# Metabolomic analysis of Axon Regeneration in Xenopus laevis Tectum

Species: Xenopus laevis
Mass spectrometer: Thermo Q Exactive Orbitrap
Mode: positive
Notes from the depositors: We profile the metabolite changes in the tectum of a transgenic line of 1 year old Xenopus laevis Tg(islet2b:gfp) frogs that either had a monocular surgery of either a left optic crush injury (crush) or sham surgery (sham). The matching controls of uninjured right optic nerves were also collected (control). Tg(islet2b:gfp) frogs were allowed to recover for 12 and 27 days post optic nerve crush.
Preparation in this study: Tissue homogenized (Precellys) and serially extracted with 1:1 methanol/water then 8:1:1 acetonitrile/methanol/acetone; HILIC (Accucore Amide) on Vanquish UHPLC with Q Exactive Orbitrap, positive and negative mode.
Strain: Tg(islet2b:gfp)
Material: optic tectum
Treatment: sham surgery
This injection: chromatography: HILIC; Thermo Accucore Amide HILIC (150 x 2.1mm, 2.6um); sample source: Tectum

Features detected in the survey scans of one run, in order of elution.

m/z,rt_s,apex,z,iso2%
222.054,269,3.4e5,-,-
237.030,269,2.3e5,-,-
154.097,269,6.3e4,-,-
181.028,270,4.2e5,-,-
131.081,270,3.6e5,-,-
124.097,270,2.2e5,-,-
115.050,270,7.4e4,-,-
131.118,270,7.2e4,-,-
208.117,271,5.9e5,-,-
160.096,271,2.4e5,-,-
206.102,271,2.1e5,-,-
164.091,271,1.6e5,-,-
300.277,271,1.3e5,-,-
176.091,271,1.2e5,-,-
238.128,271,1.1e5,-,-
212.985,271,1.0e5,-,-
79.990,272,5.1e5,-,-
178.107,272,2.4e5,-,-
84.081,272,2.2e5,-,-
83.068,273,1.0e5,-,-
74.098,274,9.0e4,-,-
205.097,275,5.4e5,-,-
134.117,275,4.2e5,-,-
157.097,275,3.2e5,-,-
85.076,275,2.5e5,-,-
240.180,275,2.4e5,-,-
182.190,275,2.1e5,-,-
200.022,275,2.0e5,-,-
169.133,275,1.6e5,-,-
358.206,275,1.0e5,-,-
402.232,275,1.0e5,-,-
125.071,275,9.6e4,-,-
490.284,275,6.4e4,-,-
314.180,275,6.3e4,-,-
169.097,275,6.2e4,-,-
105.104,276,4.7e5,-,-
196.144,276,2.4e5,-,-
302.195,276,1.8e5,-,-
296.242,276,1.8e5,-,-
124.076,276,1.6e5,-,-
260.043,276,1.5e5,-,-
446.258,276,9.1e4,-,-
319.135,277,6.1e4,-,-
90.092,278,8.3e5,-,-
84.058,278,7.4e5,-,-
82.066,278,3.4e5,-,-
210.169,278,1.4e5,-,-
240.143,278,9.9e4,-,-
151.096,278,8.5e4,-,-
138.091,278,7.9e4,-,-
85.040,278,7.7e4,-,-
118.065,278,6.9e4,-,-
164.143,278,6.8e4,-,-
266.195,278,6.8e4,-,-
209.121,278,6.3e4,-,-
117.110,279,1.5e5,-,-
95.062,279,8.7e4,-,-
82.048,280,5.4e5,-,-
208.154,280,7.2e4,-,-
182.138,280,7.0e4,-,-
110.096,280,6.8e4,-,-
79.990,281,6.3e5,-,-
199.001,282,1.8e5,-,-
167.154,283,3.2e5,-,-
148.113,284,3.0e5,-,-
245.180,284,1.6e5,-,-
207.206,285,5.5e5,-,-
84.058,285,5.4e5,-,-
243.183,285,4.7e5,-,-
148.133,285,2.4e5,-,-
120.081,285,2.0e5,-,-
253.211,285,1.9e5,-,-
207.112,285,1.3e5,-,-
220.117,285,1.0e5,-,-
87.712,285,9.6e4,-,-
147.117,285,8.7e4,-,-
140.107,285,6.9e4,-,-
83.081,287,1.3e5,-,-
87.712,287,6.6e4,-,-
105.108,288,1.3e5,-,-
77.071,288,1.2e5,-,-
789.437,288,8.0e4,-,-
87.717,289,9.2e4,-,-
164.128,289,8.0e4,-,-
104.126,290,1.7e5,-,-
104.071,290,1.5e5,-,-
168.123,290,1.4e5,-,-
84.058,292,5.4e5,-,-
104.117,292,5.0e5,-,-
83.053,292,1.3e5,-,-
83.069,292,1.2e5,-,-
104.084,292,1.1e5,-,-
83.057,293,1.8e5,-,-
107.060,293,6.9e4,-,-
110.096,293,6.6e4,-,-
100.076,293,6.5e4,-,-
273.166,294,3.0e5,1,-
227.033,294,1.0e5,-,-
278.232,294,9.1e4,3,-
352.181,294,7.2e4,-,-
102.128,295,9.3e5,-,-
120.102,295,2.6e5,-,-
173.128,295,1.9e5,-,-
278.066,295,1.7e5,2,-
130.097,295,1.3e5,-,-
336.273,295,1.2e5,-,-
203.995,295,1.1e5,-,-
173.107,295,6.8e4,-,-
192.122,296,1.1e5,-,-
76.076,296,1.1e5,-,-
104.079,298,4.4e5,-,-
193.133,299,9.4e4,-,-
105.113,300,6.8e5,-,-
179.148,300,4.8e5,-,-
137.118,300,3.3e5,-,-
217.104,300,3.0e5,-,-
114.128,300,2.7e5,-,-
215.125,300,2.4e5,-,-
320.288,300,9.3e4,-,-
104.168,300,8.7e4,-,-
181.988,300,8.5e4,-,-
144.102,300,7.0e4,-,-
270.315,300,6.8e4,-,-
104.071,302,1.1e5,-,-
294.226,302,6.5e4,-,-
146.980,303,8.2e5,1,-
232.115,303,6.4e5,-,-
121.974,303,1.6e5,-,-
313.197,303,1.6e5,-,-
261.130,303,8.3e4,-,-
194.128,303,6.2e4,-,-
243.183,304,7.0e5,1,31
273.166,304,5.6e5,1,-
323.224,304,3.7e5,-,-
196.205,304,3.2e5,-,-
176.164,304,3.1e5,-,-
265.111,304,1.8e5,-,-
255.156,304,1.2e5,-,-
253.211,304,1.1e5,-,-
123.971,304,7.6e4,-,-
277.104,304,6.7e4,-,-
271.130,304,6.6e4,-,-
553.312,304,6.5e4,-,-
289.140,304,6.5e4,-,-
84.058,310,2.7e5,-,-
132.102,311,7.1e5,-,-
111.092,311,6.1e5,1,-
90.977,311,3.7e5,-,-
86.097,311,3.0e5,-,-
203.175,311,1.7e5,-,-
174.938,311,1.6e5,-,-
233.078,311,1.3e5,-,-
188.953,311,9.8e4,-,-
232.896,311,9.0e4,-,-
144.102,311,8.7e4,-,-
190.912,311,6.9e4,-,-
123.971,311,6.6e4,-,-
132.003,312,9.4e5,-,-
105.104,312,9.0e5,-,-
106.046,312,8.6e5,-,-
232.115,312,7.3e5,-,-
323.224,312,5.5e5,-,-
273.166,312,5.5e5,1,-
304.299,312,4.3e5,1,-
256.299,312,4.3e5,1,-
203.223,312,3.9e5,1,-
298.310,312,3.8e5,-,-
332.330,312,3.8e5,1,-
100.087,312,3.6e5,-,-
215.125,312,3.3e5,-,-
176.164,312,3.2e5,-,-
121.974,312,2.9e5,-,-
313.198,312,2.7e5,1,-
217.104,312,2.5e5,-,-
255.156,312,2.5e5,-,-
265.111,312,2.4e5,-,-
115.123,312,2.3e5,-,-
106.951,312,2.3e5,-,-
243.183,312,2.2e5,-,-
318.291,312,2.0e5,1,42
207.206,312,1.9e5,-,-
242.925,312,1.9e5,-,-
761.586,312,1.8e5,-,-
278.066,312,1.5e5,2,-
106.039,312,1.5e5,-,-
300.325,312,1.5e5,-,-
147.977,312,1.4e5,-,-
733.555,312,1.4e5,-,-
96.922,312,1.4e5,-,-
253.211,312,1.3e5,-,-
105.044,312,1.3e5,-,-
168.113,312,1.3e5,-,-
223.112,312,1.3e5,-,-
85.076,312,1.2e5,-,-
173.029,312,1.1e5,-,-
360.361,312,1.1e5,-,-
329.315,312,1.1e5,1,-
271.130,312,1.1e5,-,-
146.068,312,1.0e5,-,-
122.924,312,1.0e5,-,-
